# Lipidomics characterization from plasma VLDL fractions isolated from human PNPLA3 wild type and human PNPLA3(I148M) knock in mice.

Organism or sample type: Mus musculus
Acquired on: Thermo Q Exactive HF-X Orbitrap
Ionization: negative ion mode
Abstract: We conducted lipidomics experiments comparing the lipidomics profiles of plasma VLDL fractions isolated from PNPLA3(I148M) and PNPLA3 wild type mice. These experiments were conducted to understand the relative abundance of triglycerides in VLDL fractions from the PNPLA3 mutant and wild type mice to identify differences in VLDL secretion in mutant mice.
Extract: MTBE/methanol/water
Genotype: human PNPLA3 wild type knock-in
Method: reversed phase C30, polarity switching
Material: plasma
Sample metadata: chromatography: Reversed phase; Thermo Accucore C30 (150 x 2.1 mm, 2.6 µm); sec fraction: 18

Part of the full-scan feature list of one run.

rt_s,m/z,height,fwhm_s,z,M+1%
642,536.864,8.8e4,84,-,-
642,243.060,7.7e4,10,-,-
642,472.936,6.6e4,22,-,-
644,325.184,7.9e4,10,-,-
644,688.958,6.3e4,8,-,-
645,362.942,7.0e4,10,-,-
646,249.215,8.4e4,4,-,-
646,369.879,7.8e4,25,-,-
647,727.600,8.2e4,18,-,-
647,443.151,6.5e4,13,-,-
647,640.810,6.7e4,10,-,-
647,582.882,6.3e4,8,-,-
647,735.582,6.0e4,11,-,-
649,588.836,5.9e4,6,-,-
650,482.957,9.3e4,16,-,-
651,212.965,5.6e4,14,-,-
652,224.957,1.1e5,4,-,-
652,602.853,6.8e4,18,-,-
652,500.906,5.9e4,9,-,-
653,652.828,7.5e4,11,-,-
654,225.897,9.4e4,6,-,-
654,236.930,8.1e4,24,-,-
654,642.807,5.6e4,4,-,-
655,229.109,5.0e4,8,-,-
656,550.880,1.0e5,13,-,-
656,582.909,9.3e4,28,-,-
656,550.945,7.8e4,9,-,-
656,219.098,7.2e4,14,-,-
656,466.945,6.5e4,12,-,-
656,330.112,6.2e4,11,-,-
656,209.154,5.9e4,9,-,-
657,235.919,8.2e4,10,-,-
658,552.942,7.7e4,11,-,-
658,845.589,7.2e4,10,-,-
658,249.963,5.8e4,5,-,-
660,838.948,8.0e4,28,-,-
661,299.098,8.3e4,48,-,-
662,372.128,7.0e4,16,-,-
663,424.888,9.1e4,6,-,-
663,303.914,8.5e4,15,-,-
